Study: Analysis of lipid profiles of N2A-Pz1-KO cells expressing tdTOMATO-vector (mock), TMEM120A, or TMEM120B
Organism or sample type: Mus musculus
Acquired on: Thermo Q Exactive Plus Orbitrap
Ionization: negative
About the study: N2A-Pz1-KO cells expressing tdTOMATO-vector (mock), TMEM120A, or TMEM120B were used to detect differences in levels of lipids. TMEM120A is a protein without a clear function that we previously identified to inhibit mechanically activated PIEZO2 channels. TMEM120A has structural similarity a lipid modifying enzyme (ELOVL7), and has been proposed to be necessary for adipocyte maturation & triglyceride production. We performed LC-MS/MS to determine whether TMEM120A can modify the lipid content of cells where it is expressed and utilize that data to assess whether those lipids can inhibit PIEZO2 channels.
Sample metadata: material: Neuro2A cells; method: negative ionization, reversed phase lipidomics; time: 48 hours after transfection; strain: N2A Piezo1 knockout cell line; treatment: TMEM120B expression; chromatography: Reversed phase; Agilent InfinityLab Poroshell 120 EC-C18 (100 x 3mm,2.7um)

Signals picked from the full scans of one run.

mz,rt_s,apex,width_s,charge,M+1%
203.0233,365,6.7e4,17,-,-
206.0072,372,1.0e5,4,-,-
206.0072,378,8.9e4,4,-,-
231.9786,380,4.6e4,8,-,-
206.0071,381,8.2e4,3,-,-
203.0233,382,5.9e4,7,-,-
254.1480,384,5.2e4,15,-,-
209.1548,385,6.8e4,11,1,17
206.0072,385,8.7e4,5,1,8
444.9728,388,1.5e5,22,1,12
206.0071,390,8.6e4,20,-,-
220.9960,392,6.7e4,7,-,-
461.1818,393,2.3e5,15,1,30
250.9761,393,1.2e5,27,-,-
203.0232,394,6.0e4,14,-,-
477.1767,395,4.5e4,11,1,34
285.1262,397,1.1e5,19,-,-
421.1424,397,7.0e4,11,-,-
431.1713,397,6.5e4,11,-,-
220.9960,399,6.3e4,15,-,-
211.0977,402,4.2e4,19,-,-
494.9695,405,2.5e5,36,-,-
203.0232,405,5.3e4,17,-,-
255.1603,411,9.3e4,48,-,-
241.0566,413,5.7e4,3,-,-
556.2895,414,1.2e5,17,-,-
223.0284,417,1.8e5,7,1,7
454.2212,419,5.1e4,15,-,-
223.0284,420,1.9e5,3,-,-
309.1708,420,1.3e5,16,1,22
241.0566,420,8.9e4,19,-,-
240.0594,420,1.5e5,19,-,-
248.0801,420,4.1e4,43,-,-
218.0064,421,1.3e5,13,-,-
544.9660,421,9.9e4,17,-,-
243.1602,423,9.2e4,46,-,-
240.0631,423,5.7e4,20,-,-
270.2075,423,5.6e4,15,1,20
251.1653,423,9.4e4,19,-,-
203.0233,425,4.6e4,37,-,-
497.1673,425,4.1e4,47,-,-
315.2289,426,5.6e4,23,-,-
202.9875,426,5.7e4,34,-,-
246.1792,426,4.7e4,12,-,-
245.1758,429,3.0e5,12,-,-
229.1446,429,6.6e4,67,-,-
267.1602,430,1.3e5,56,-,-
287.1501,431,6.2e4,13,-,-
234.9759,431,1.5e5,2,-,-
343.1762,431,4.9e4,53,-,-
285.1167,431,4.3e4,28,-,-
225.1497,432,1.2e5,13,-,-
223.1340,433,1.1e5,7,-,-
220.9960,434,4.5e4,35,-,-
227.0541,435,8.9e4,28,-,-
327.1814,435,7.3e4,61,-,-
207.1391,438,4.2e4,18,-,-
218.0312,438,9.9e4,24,-,-
240.1324,438,6.2e4,11,-,-
227.0541,439,8.7e4,4,-,-
594.9632,439,7.1e4,16,-,-
234.9759,442,1.4e5,13,-,-
359.2915,443,4.9e4,11,-,-
294.1792,446,7.9e4,24,-,-
422.3277,446,6.4e4,11,-,-
227.0541,446,9.3e4,6,-,-
234.9759,448,1.2e5,5,-,-
365.1758,452,5.1e4,24,-,-
293.1793,453,1.6e5,13,-,-
644.9601,455,7.9e4,12,-,-
234.9759,456,1.2e5,6,-,-
255.1966,456,1.2e5,32,-,-
243.1966,456,1.0e5,16,-,-
239.1290,458,1.2e5,6,-,-
213.1497,458,9.2e4,39,-,-
448.1741,459,8.3e4,11,-,-
243.0855,459,7.3e4,31,-,-
401.3020,460,1.6e5,11,1,24
241.1446,460,1.6e5,42,-,-
421.1551,460,1.1e5,11,1,27
213.1496,461,1.2e5,12,-,-
467.2438,462,2.6e5,23,-,-
201.0255,462,2.0e5,4,-,-
239.0597,462,8.8e4,3,-,-
221.0230,462,4.2e4,18,-,-
211.1339,462,9.8e4,3,-,-
234.9758,463,1.3e5,55,-,-
468.2472,463,7.5e4,21,-,-
227.0541,464,1.2e5,18,-,-
431.1839,464,6.8e4,13,-,-
239.1290,465,9.3e4,17,-,-
362.2910,466,1.6e5,18,-,-
226.1530,467,8.8e4,26,-,-
249.1496,468,1.5e5,17,1,19
511.1567,468,1.3e5,10,1,21
211.1339,468,1.0e5,25,-,-
239.0596,468,9.3e4,17,-,-
498.2833,468,7.9e4,10,-,-
275.1683,468,5.7e4,3,-,-
220.9906,468,4.9e4,79,-,-
405.1426,468,4.2e4,14,-,-
201.0255,468,2.2e5,11,-,-
218.0311,468,1.8e5,11,-,-
348.1541,468,9.2e4,14,-,-
267.1514,470,1.1e5,13,-,-
201.1496,470,7.9e4,27,-,-
309.1529,470,6.0e4,10,-,-
349.1465,470,4.2e4,15,-,-
674.1848,470,8.3e4,10,-,-
283.1551,470,7.8e4,76,-,-
323.1063,470,7.4e4,11,-,-
697.0267,470,6.8e4,11,-,-
236.9712,470,6.2e4,22,-,-
333.1351,470,6.1e4,12,-,-
237.1108,470,4.5e4,11,-,-
429.1539,471,1.9e5,15,1,25
371.1722,471,8.3e4,13,-,-
409.1664,471,7.7e4,15,1,27
593.1598,471,5.7e4,12,-,-
238.0721,471,5.6e4,12,-,-
243.1601,471,9.0e4,25,-,-
271.1913,471,7.7e4,18,-,-
553.2843,471,7.4e4,8,-,-
350.1253,472,2.7e5,12,-,-
218.0316,472,2.0e5,3,-,-
227.0539,472,1.4e5,7,-,-
311.2227,472,3.3e5,11,-,-
694.9578,473,6.7e4,14,-,-
470.2542,473,5.3e4,13,-,-
675.1647,473,4.1e4,8,-,-
379.1559,473,1.3e5,15,-,-
695.0298,473,8.8e4,11,-,-
531.0444,474,5.1e4,40,-,-
275.1684,474,8.0e4,6,-,-
315.0752,474,4.9e4,3,-,-
312.2261,475,6.6e4,10,-,-
233.1546,475,2.2e5,3,-,-
232.9754,475,1.7e5,40,-,-
227.1653,475,8.5e4,104,-,-
495.8630,475,7.4e4,20,-,-
208.0979,476,8.8e4,14,-,-
495.3799,476,8.2e4,6,1,34
313.2383,476,6.2e4,23,-,-
461.1589,476,5.3e4,10,-,-
693.0329,476,4.8e4,9,-,-
403.0000,476,4.6e4,9,-,-
472.8819,477,4.1e4,19,-,-
313.0784,478,3.0e5,15,-,-
280.9308,478,1.2e5,21,-,-
323.1897,478,8.8e4,18,-,-
314.0779,478,6.2e4,9,-,-
203.0330,479,3.1e5,3,-,-
373.0104,479,1.7e5,106,-,-
299.1487,479,8.7e4,17,1,26
218.0318,479,1.4e5,3,-,-
257.2122,479,7.6e4,26,-,-
222.0772,479,7.0e4,34,-,-
498.2470,479,6.3e4,18,-,-
320.9015,480,2.4e5,21,-,-
427.8799,480,1.3e5,23,-,-
322.8986,480,5.8e4,17,-,-
468.8442,480,5.3e4,20,-,-
434.8647,481,1.9e5,23,-,-
338.1317,481,5.4e4,14,-,-
201.0255,481,2.0e5,15,-,-
291.0074,481,1.4e5,112,-,-
744.9538,482,6.0e4,11,-,-
550.9099,482,4.7e4,18,-,-
201.1132,482,4.2e4,13,-,-
282.9279,482,1.1e5,23,-,-
279.1600,482,5.0e4,20,-,-
239.1263,483,9.7e4,21,-,-
321.1294,483,5.8e4,10,-,-
215.1652,483,1.2e5,6,-,-
466.8472,483,1.0e5,17,-,-
433.8710,483,8.7e4,20,-,-
476.8760,483,7.0e4,20,-,-
306.0263,483,6.1e4,54,-,-
371.2437,484,4.6e4,15,-,-
239.1653,484,1.1e5,25,-,-
310.1773,484,1.0e5,10,-,-
464.8501,484,9.9e4,22,-,-
273.2071,484,8.7e4,12,-,-
388.0294,484,5.7e4,117,-,-
494.8856,485,1.5e5,21,-,-
489.8720,485,1.1e5,21,-,-
385.1730,485,6.8e4,13,-,-
354.2648,485,4.6e4,16,-,-
255.1602,486,2.2e5,29,-,-
493.8660,486,1.7e5,21,-,-
215.1652,486,1.4e5,20,1,19
474.8790,486,9.0e4,21,-,-
493.8919,486,8.8e4,21,-,-
367.2121,486,5.9e4,15,-,-
462.8532,486,5.0e4,15,-,-
491.8690,486,1.9e5,20,-,-
323.1684,486,7.8e4,15,-,-
355.2124,486,6.6e4,14,-,-
253.1445,486,4.8e4,5,-,-
284.9250,486,4.6e4,15,-,-
429.8769,487,2.5e5,22,-,-
469.0291,487,2.1e5,131,-,-
229.1808,487,1.8e5,20,-,-
617.2734,487,1.0e5,11,1,30
551.0318,487,9.1e4,107,-,-
524.2990,487,5.7e4,16,1,37
487.9009,487,1.2e5,21,-,-
455.2413,488,8.6e4,15,-,-
347.1992,488,5.7e4,11,1,33
239.0673,489,2.3e5,27,1,15
383.1760,489,1.1e5,13,-,-
357.1715,489,5.7e4,7,-,-
361.1664,489,5.5e4,12,-,-
518.2520,489,4.5e4,10,-,-
281.1592,490,7.5e4,10,-,-
450.3587,490,6.7e4,12,1,40
227.2017,490,7.9e4,39,-,-
363.2001,490,5.7e4,9,-,-
485.2788,491,7.5e4,11,1,25
470.2542,491,4.4e4,21,-,-
217.0347,492,1.3e5,38,-,-
285.2070,492,1.0e5,15,1,28
433.1403,492,7.5e4,9,1,34
593.2728,492,5.1e4,12,-,-
283.0797,492,4.7e4,27,-,-
280.1667,492,2.2e5,12,-,-
441.2526,492,1.2e5,10,-,-
346.2597,493,2.6e5,11,1,21
397.2264,493,2.2e5,12,-,-
354.2035,493,7.0e4,8,-,-
430.3173,493,4.7e4,11,-,-
387.3227,493,4.3e4,12,-,-
569.2724,493,2.6e5,31,1,33
339.1785,493,8.1e4,11,-,-
396.1463,493,6.6e4,12,1,20
393.1715,494,3.4e5,14,1,21
201.0255,494,1.8e5,4,-,-
421.2264,494,1.6e5,12,-,-
475.1746,494,1.1e5,13,-,-
314.1677,494,6.2e4,10,-,-
234.0260,494,6.1e4,13,-,-
280.1553,494,4.2e4,16,-,-
258.1790,494,2.3e5,11,-,-
247.1703,494,9.3e4,13,-,-
516.2341,494,6.8e4,17,1,43
417.1930,494,5.6e4,11,-,-
319.1932,494,5.3e4,5,-,-
235.0224,494,4.3e4,29,-,-
557.1778,495,6.7e4,13,1,33
321.2104,495,1.4e5,5,-,-
455.0135,495,1.1e5,113,-,-
537.0161,495,6.0e4,10,-,-
293.2122,496,1.9e5,15,-,-
794.9523,496,4.6e4,9,-,-
382.2084,496,4.2e4,12,-,-
313.1753,496,8.2e4,13,-,-
422.2305,497,7.3e4,12,-,-
524.2627,497,6.5e4,20,-,-
294.2154,497,4.7e4,14,-,-
381.2046,498,1.4e5,16,-,-
481.2569,499,2.0e5,13,1,25
201.0255,499,1.9e5,6,-,-
359.1838,499,9.6e4,12,-,-
303.2369,499,6.4e4,9,-,-
557.2732,500,1.0e5,10,1,28
321.2105,501,1.0e5,6,-,-
321.2199,501,6.1e4,15,-,-
388.1552,502,1.9e5,10,1,30
243.1964,502,1.3e5,12,1,20
315.2539,502,1.0e5,11,-,-
393.2663,502,4.1e4,11,-,-
302.2336,502,2.9e5,11,-,-
283.1914,502,5.2e4,29,-,-
313.1753,503,4.4e4,4,-,-
323.1897,504,3.1e5,12,-,-
241.1445,505,1.2e5,4,-,-
313.1807,505,6.6e4,15,-,-
360.2754,506,2.0e5,17,1,30
432.3693,506,9.1e4,8,1,35
550.3145,506,5.7e4,19,-,-
783.2973,506,8.5e4,7,1,35
622.2972,506,4.5e4,8,-,-
596.2919,507,1.4e5,16,-,-
243.1965,507,9.4e4,16,-,-
337.1841,507,4.9e4,19,-,-
701.2930,507,2.2e5,15,1,40
643.2886,507,1.5e5,16,1,42
267.1601,507,8.6e4,24,1,18
324.1930,507,5.6e4,11,-,-
469.2570,508,2.2e5,10,-,-
239.1288,508,4.4e4,2,-,-
621.2948,508,2.4e5,15,-,-
272.2311,509,9.4e4,28,-,-
368.2192,509,5.7e4,11,-,-
299.2227,509,4.4e4,19,-,-
402.3587,509,2.0e5,12,-,-
319.2277,509,7.2e4,11,-,-
470.2609,509,4.5e4,11,-,-
520.2677,510,3.2e5,18,1,30
403.3620,511,5.8e4,10,-,-
548.2624,511,5.6e4,25,-,-
407.2202,511,2.6e5,16,-,-
229.1808,511,2.4e5,7,1,19
367.2158,511,2.3e5,13,-,-
448.2468,511,9.4e4,18,-,-
429.3333,511,9.2e4,9,-,-
607.2883,511,4.6e4,11,1,51
543.3201,511,4.2e4,6,-,-
583.2885,511,4.2e4,10,-,-
271.1914,512,1.2e5,19,1,20
571.1934,512,5.9e4,14,-,-
287.2227,512,8.5e4,17,-,-
788.9770,512,7.5e4,11,-,-
590.2496,512,7.3e4,13,-,-
227.0540,513,1.9e5,50,-,-
690.3223,513,1.3e5,10,-,-
772.3265,513,6.5e4,9,-,-
408.2236,513,5.4e4,13,-,-
411.2420,513,1.5e5,13,1,31
241.1809,513,1.2e5,76,-,-
512.2990,513,1.2e5,10,-,-
307.1947,513,9.6e4,4,-,-
408.1905,513,8.5e4,15,-,-
375.1821,513,5.9e4,11,-,-
508.2676,513,5.8e4,15,-,-
224.0233,513,4.1e4,10,-,-
555.2727,514,1.3e5,11,-,-
489.1902,514,9.8e4,15,-,-
455.2682,514,8.4e4,12,-,-
462.2048,514,5.3e4,8,-,-
588.3303,514,4.8e4,6,-,-
253.1419,514,4.4e4,25,-,-
291.1601,514,4.3e4,20,-,-
844.9505,514,4.1e4,15,-,-
507.2724,514,9.1e4,12,1,28
452.2780,514,7.9e4,9,-,-
297.2069,514,4.5e4,5,-,-
691.3256,514,4.3e4,10,-,-
407.1872,515,3.1e5,15,-,-
229.1808,515,2.3e5,12,-,-
499.2942,515,4.9e4,11,1,41
531.2723,515,4.7e4,12,1,38
346.2597,516,8.0e4,14,-,-
431.2086,516,5.2e4,14,-,-
253.2172,516,4.1e4,23,-,-
239.1288,516,4.5e4,9,-,-
339.1393,517,4.8e4,6,-,-
410.1618,518,5.5e4,14,-,-
267.1965,518,5.5e4,24,-,-
338.1316,518,4.7e4,6,-,-
343.1701,519,6.0e4,9,-,-
645.3042,520,1.9e5,14,1,35
395.2202,520,5.1e4,16,-,-
309.2069,520,4.1e4,17,-,-
327.1910,520,7.5e4,3,-,-
572.2918,521,2.7e5,12,1,21
339.2345,521,8.9e4,10,-,-
377.2307,521,7.1e4,12,-,-
426.1896,521,5.1e4,19,-,-
592.2652,522,6.1e4,17,-,-
600.3301,522,1.5e5,12,-,-
226.0576,522,1.1e5,33,-,-
293.2121,523,2.3e5,19,-,-
425.2501,523,8.1e4,10,-,-
623.3104,523,1.3e5,13,-,-
576.3303,523,9.6e4,17,-,-
628.3466,523,8.9e4,24,1,37
500.3588,523,4.2e4,12,-,-
601.3336,524,5.6e4,9,-,-
703.3085,524,9.5e4,16,1,39
520.3851,524,9.3e4,9,1,32
458.2390,524,7.3e4,12,-,-
518.2496,524,5.1e4,20,-,-
550.2780,524,4.7e4,3,-,-
554.2735,525,5.7e4,10,-,-
239.1288,525,5.0e4,9,-,-
252.9978,525,6.6e4,30,-,-
294.2153,525,4.9e4,18,-,-
327.1908,525,4.8e4,3,-,-
555.3049,525,4.3e4,9,-,-
546.2831,526,3.3e5,14,1,33
433.2358,526,1.9e5,17,1,31
338.2086,526,1.0e5,11,-,-
481.2358,526,8.4e4,13,1,48
457.2357,526,2.9e5,15,-,-
279.1632,527,5.7e4,4,-,-
252.0014,527,5.5e4,30,-,-
479.2969,527,4.4e4,14,-,-
285.2070,527,2.6e5,14,-,-
662.2682,527,6.3e4,6,1,42
717.3409,527,5.5e4,10,-,-
608.2812,527,5.5e4,5,-,-
368.1477,528,2.2e5,18,-,-
201.0255,528,1.9e5,42,-,-
204.9424,528,8.9e4,104,-,-
384.1426,528,2.0e5,16,-,-
609.3045,528,1.0e5,9,1,38
798.3416,528,8.4e4,17,-,-
1045.6491,528,5.3e4,8,-,-
580.2653,529,2.1e5,9,1,32
